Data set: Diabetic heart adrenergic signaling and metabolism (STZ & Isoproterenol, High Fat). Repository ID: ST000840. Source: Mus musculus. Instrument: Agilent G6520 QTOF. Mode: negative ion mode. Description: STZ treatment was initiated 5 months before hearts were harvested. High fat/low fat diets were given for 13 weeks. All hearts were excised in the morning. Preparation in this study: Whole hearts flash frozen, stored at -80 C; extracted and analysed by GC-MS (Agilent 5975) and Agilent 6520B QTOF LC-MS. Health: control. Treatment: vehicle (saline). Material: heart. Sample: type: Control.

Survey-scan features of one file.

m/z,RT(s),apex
469.268,179,1.4e3
458.249,179,1.2e3
450.269,180,3.8e3
425.239,180,2.1e3
981.559,180,1.8e3
140.005,180,1.8e3
483.292,180,1.4e3
915.547,180,1.1e3
989.566,180,1.1e3
484.273,180,9.9e2
367.208,181,3.4e3
534.220,181,2.7e3
395.238,181,1.2e3
60.989,181,1.2e3
958.564,181,1.1e3
943.580,181,1.1e3
518.253,181,9.6e2
305.234,181,9.6e2
434.250,181,8.0e2
323.176,182,2.8e3
241.062,182,1.9e3
953.532,182,1.5e3
455.263,182,1.3e3
391.266,182,1.1e3
939.541,182,1.1e3
931.556,182,1.1e3
929.538,182,9.2e2
536.229,183,3.6e3
961.589,183,2.9e3
959.578,183,2.3e3
839.467,183,2.1e3
443.112,183,1.8e3
955.546,183,1.6e3
931.549,183,1.5e3
937.544,183,1.4e3
912.503,183,1.3e3
455.253,183,1.2e3
945.591,183,9.6e2
552.208,183,9.6e2
601.211,183,8.0e2
474.244,184,3.8e3
933.562,184,2.5e3
957.567,184,2.3e3
282.239,184,1.8e3
554.224,184,1.7e3
917.567,184,1.6e3
411.227,184,1.3e3
490.306,184,1.2e3
983.569,184,1.2e3
407.142,184,1.1e3
562.289,184,1.0e3
309.263,184,9.5e2
486.272,184,9.4e2
397.210,185,2.5e3
441.234,185,1.6e3
535.217,185,8.9e2
542.260,185,8.1e2
510.218,186,4.1e3
485.262,186,1.3e3
815.462,187,2.2e3
352.201,187,1.5e3
318.966,187,1.5e3
269.041,187,1.5e3
962.592,187,1.5e3
934.569,187,1.4e3
913.515,187,9.6e2
349.191,188,3.5e3
284.254,188,2.6e3
936.543,188,1.5e3
135.042,188,1.2e3
596.205,188,1.1e3
227.191,188,1.0e3
494.306,189,4.0e3
938.534,189,1.1e3
116.958,189,8.9e2
289.127,190,2.1e3
1186.113,190,1.3e3
248.962,190,1.1e3
479.155,190,1.0e3
168.057,191,2.5e3
767.514,191,1.3e3
554.309,191,1.2e3
213.114,192,3.2e3
786.483,192,1.0e3
163.052,193,3.3e3
263.106,193,2.4e3
289.051,193,1.3e3
268.971,194,3.3e3
868.492,194,3.3e3
406.142,194,2.5e3
328.176,194,1.9e3
850.475,194,1.5e3
141.009,194,1.2e3
588.408,195,2.4e3
383.124,195,1.5e3
288.150,195,1.2e3
508.320,195,1.2e3
937.974,195,9.1e2
208.059,195,8.1e2
251.120,196,1.8e3
